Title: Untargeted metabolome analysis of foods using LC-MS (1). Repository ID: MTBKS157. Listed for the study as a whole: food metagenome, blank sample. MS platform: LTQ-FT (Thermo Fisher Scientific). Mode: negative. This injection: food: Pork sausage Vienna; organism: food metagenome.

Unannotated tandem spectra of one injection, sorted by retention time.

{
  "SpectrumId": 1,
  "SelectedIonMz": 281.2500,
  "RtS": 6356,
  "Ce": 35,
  "masses": [118.0043, 176.9400, 177.8464, 183.9448, 196.1933, 199.9378, 206.8869, 218.7838, 220.0752, 235.8169, 236.8206, 237.8710, 239.9501, 247.9951, 248.8847, 250.2037, 253.9948, 254.9186, 262.9556, 263.8856, 265.0782, 266.2651],
  "heights": [35, 5, 18, 4, 26, 11, 16, 6, 6, 34, 48, 29, 7, 13, 21, 7, 28, 29, 100, 14, 34, 40]
}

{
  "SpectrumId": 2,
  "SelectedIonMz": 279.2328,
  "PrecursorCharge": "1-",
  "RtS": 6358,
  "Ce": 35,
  "masses": [158.8651, 190.9324, 192.9648, 196.9451, 205.0100, 207.0252, 218.0858, 220.8059, 222.0396, 223.1151, 232.8882, 234.8950, 236.1573, 242.9762, 246.8098, 247.9153, 250.9068, 251.7489, 253.2309, 259.2537, 261.1843, 261.9143],
  "heights": [7, 8, 5, 2, 8, 2, 4, 8, 9, 2, 8, 37, 3, 16, 3, 16, 4, 6, 8, 3, 100, 3]
}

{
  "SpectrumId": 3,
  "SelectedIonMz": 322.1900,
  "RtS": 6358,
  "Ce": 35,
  "masses": [171.9394, 184.0930, 190.8002, 222.0070, 237.2246, 245.7310, 250.1010, 260.8568, 263.0347, 264.8320, 275.9604, 278.0079, 278.8213, 279.8706, 292.8820, 293.7693, 295.0139, 303.8488, 304.8296, 306.2680, 307.2224, 308.3516],
  "heights": [7, 6, 14, 53, 15, 5, 10, 8, 6, 6, 21, 80, 10, 7, 31, 7, 4, 90, 21, 97, 100, 25]
}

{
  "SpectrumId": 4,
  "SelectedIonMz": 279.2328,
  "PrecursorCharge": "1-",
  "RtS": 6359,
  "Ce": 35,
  "masses": [118.1462, 153.9894, 190.8679, 196.7997, 207.8524, 217.9055, 220.8993, 222.7446, 233.7371, 234.9077, 236.0350, 236.8678, 237.9407, 252.9454, 261.9225, 262.7682, 266.0329, 267.1069],
  "heights": [7, 11, 6, 5, 9, 10, 7, 9, 29, 6, 3, 21, 9, 18, 100, 63, 46, 11]
}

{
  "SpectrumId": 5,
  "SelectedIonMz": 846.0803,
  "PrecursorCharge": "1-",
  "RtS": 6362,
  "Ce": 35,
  "masses": [683.9067, 700.4528, 704.3025, 747.4099, 748.3057, 757.2504, 757.9144, 766.5314, 772.6924, 777.4749, 788.6313, 794.8367, 802.3152, 804.3483, 810.6288, 811.4586, 814.6722, 816.8831, 819.6887, 823.2516, 824.1677, 831.8044],
  "heights": [35, 93, 39, 71, 100, 38, 41, 28, 36, 28, 35, 50, 68, 64, 32, 48, 32, 30, 63, 61, 55, 41]
}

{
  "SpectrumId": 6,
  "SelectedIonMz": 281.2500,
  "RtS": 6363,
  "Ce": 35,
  "masses": [118.1276, 191.1909, 196.0713, 196.9964, 200.9598, 210.9707, 222.0718, 222.9296, 223.9993, 225.0979, 235.0580, 237.0918, 238.2524, 248.8584, 251.1678, 252.7827, 253.9500, 255.0045, 262.8245, 263.8857, 266.1501, 267.2144],
  "heights": [6, 19, 12, 10, 8, 24, 12, 9, 9, 32, 9, 10, 9, 21, 28, 28, 9, 9, 100, 17, 67, 11]
}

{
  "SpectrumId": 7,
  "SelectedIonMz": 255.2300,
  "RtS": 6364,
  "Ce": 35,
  "masses": [98.9167, 127.0999, 139.8268, 167.1304, 180.8377, 182.9676, 191.8926, 200.0390, 209.8778, 211.0115, 211.8528, 213.0090, 214.0205, 224.9238, 226.2018, 226.9477, 227.9522, 237.7304],
  "heights": [6, 19, 8, 4, 10, 10, 13, 29, 13, 100, 12, 7, 24, 12, 32, 32, 20, 11]
}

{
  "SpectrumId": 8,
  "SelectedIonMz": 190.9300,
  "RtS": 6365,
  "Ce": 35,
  "masses": [146.8722],
  "heights": [100]
}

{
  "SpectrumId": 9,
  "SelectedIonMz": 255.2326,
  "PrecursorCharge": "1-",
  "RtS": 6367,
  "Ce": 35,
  "masses": [147.0487, 166.9327, 169.8000, 182.8770, 184.0109, 191.9105, 193.1322, 195.0955, 200.1821, 201.0815, 209.1074, 210.9436, 211.9515, 226.9565, 228.0870, 237.0910, 237.8308],
  "heights": [9, 11, 17, 22, 32, 11, 7, 4, 28, 40, 16, 100, 48, 4, 4, 52, 6]
}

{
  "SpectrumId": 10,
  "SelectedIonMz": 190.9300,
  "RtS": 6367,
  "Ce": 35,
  "masses": [102.9501, 146.9021],
  "heights": [2, 100]
}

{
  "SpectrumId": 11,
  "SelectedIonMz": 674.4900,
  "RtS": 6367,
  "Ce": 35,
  "masses": [514.6846, 545.8185, 556.8937, 573.6448, 586.7726, 599.7352, 600.5949, 614.2412, 621.1276, 627.9321, 629.1373, 630.1804, 630.9611, 639.5507, 647.6105, 649.5416, 650.9709, 651.8685, 653.3751, 655.8043, 659.1354, 662.4711],
  "heights": [26, 28, 55, 23, 29, 36, 44, 29, 72, 52, 26, 64, 100, 64, 78, 70, 44, 52, 51, 33, 88, 31]
}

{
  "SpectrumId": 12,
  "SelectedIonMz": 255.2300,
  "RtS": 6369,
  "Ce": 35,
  "masses": [124.0737, 160.9529, 166.9452, 167.9130, 183.0469, 183.9569, 191.9455, 199.8710, 211.0231, 215.0525, 222.2254, 222.8915, 226.8951, 236.8538],
  "heights": [33, 12, 14, 3, 60, 17, 4, 62, 32, 10, 6, 14, 12, 100]
}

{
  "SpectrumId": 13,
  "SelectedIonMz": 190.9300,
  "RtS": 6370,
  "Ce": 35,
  "masses": [143.1055, 146.7773],
  "heights": [1, 100]
}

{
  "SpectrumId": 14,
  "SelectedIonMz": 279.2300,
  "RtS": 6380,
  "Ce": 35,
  "masses": [153.0940, 155.1561, 160.9079, 206.8943, 212.9793, 219.2282, 220.8362, 222.1856, 223.1454, 235.0328, 235.9518, 239.0364, 247.7814, 250.0178, 259.0912, 261.1112, 261.7990, 264.9348, 269.1503],
  "heights": [7, 8, 3, 21, 6, 3, 12, 6, 3, 48, 6, 13, 63, 5, 30, 100, 10, 2, 5]
}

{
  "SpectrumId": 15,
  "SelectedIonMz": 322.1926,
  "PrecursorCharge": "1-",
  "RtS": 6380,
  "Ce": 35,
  "masses": [117.9772, 145.9291, 193.9712, 222.1189, 234.0261, 237.2326, 250.1341, 250.9563, 278.2560, 279.1721, 299.8669, 303.9012, 304.8188, 307.3306, 308.3563],
  "heights": [6, 2, 4, 17, 7, 14, 3, 5, 16, 12, 2, 11, 10, 100, 15]
}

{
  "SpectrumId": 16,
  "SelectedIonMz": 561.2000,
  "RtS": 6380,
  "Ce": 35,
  "masses": [443.9387, 472.8202, 486.9030, 487.5972, 498.9208, 499.6015, 501.3667, 502.9349, 515.9312, 516.9896, 517.8342, 519.9309, 522.7703, 530.6438, 533.7894, 534.9031, 535.8527, 538.3345, 539.4107, 542.8794, 543.7610, 547.1603],
  "heights": [20, 22, 17, 22, 19, 21, 19, 63, 17, 71, 51, 23, 65, 64, 17, 23, 23, 100, 75, 99, 26, 43]
}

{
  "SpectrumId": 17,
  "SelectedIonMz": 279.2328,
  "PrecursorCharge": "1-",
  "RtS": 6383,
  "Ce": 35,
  "masses": [119.0556, 152.8345, 190.9744, 207.0225, 220.8244, 232.8964, 234.2165, 234.9205, 235.7976, 246.7660, 247.8880, 250.0652, 253.8093, 259.2155, 261.1783, 264.8596, 265.8915],
  "heights": [2, 4, 4, 13, 7, 5, 3, 9, 6, 3, 42, 3, 4, 12, 100, 1, 4]
}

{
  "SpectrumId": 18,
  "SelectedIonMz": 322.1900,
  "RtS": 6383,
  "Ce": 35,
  "masses": [118.1358, 182.9990, 190.9917, 195.1347, 222.2429, 223.2011, 237.1624, 247.8844, 249.7188, 262.2173, 264.8274, 267.1827, 276.7945, 294.1645, 303.8772, 305.0614, 306.2383, 308.3040],
  "heights": [8, 3, 4, 4, 61, 24, 34, 4, 4, 5, 9, 4, 21, 64, 37, 3, 100, 19]
}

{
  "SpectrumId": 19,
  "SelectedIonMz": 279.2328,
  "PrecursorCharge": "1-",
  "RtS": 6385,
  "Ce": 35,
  "masses": [172.0540, 190.7956, 233.2886, 247.7404, 250.0766, 251.0655, 254.3062, 261.2117, 262.0943, 264.1442, 265.8055],
  "heights": [6, 7, 4, 62, 8, 45, 5, 100, 11, 6, 33]
}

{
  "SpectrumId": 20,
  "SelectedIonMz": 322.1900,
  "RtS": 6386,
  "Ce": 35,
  "masses": [185.9314, 190.8697, 196.2021, 222.0927, 223.1397, 233.1036, 237.1911, 238.1800, 265.0142, 278.1039, 279.3082, 294.2312, 303.8192, 304.8354, 306.2534, 307.0937, 308.2509, 310.7410],
  "heights": [4, 6, 5, 100, 19, 11, 17, 8, 10, 19, 13, 10, 46, 8, 44, 79, 5, 5]
}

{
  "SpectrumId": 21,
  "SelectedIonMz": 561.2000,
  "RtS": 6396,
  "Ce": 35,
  "masses": [455.8505, 460.7988, 470.9719, 476.7526, 486.5521, 494.3859, 502.4498, 515.0531, 515.8487, 516.8110, 518.2147, 520.6477, 525.4875, 531.6861, 533.7037, 536.6346, 538.4016, 539.6519, 542.9977, 543.9832, 545.5351, 550.7828],
  "heights": [20, 12, 16, 6, 17, 39, 7, 6, 14, 6, 38, 12, 16, 14, 52, 11, 28, 100, 62, 39, 21, 10]
}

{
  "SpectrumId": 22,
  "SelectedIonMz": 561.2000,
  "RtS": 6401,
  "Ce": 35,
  "masses": [455.9775, 474.7773, 486.7238, 489.0132, 502.9286, 504.0046, 508.2618, 517.8429, 524.2592, 525.2382, 529.7150, 531.1677, 538.4468, 539.2906, 542.4425, 543.9716, 548.2082, 552.8305],
  "heights": [17, 12, 100, 13, 21, 12, 31, 32, 82, 63, 7, 26, 22, 93, 12, 61, 22, 27]
}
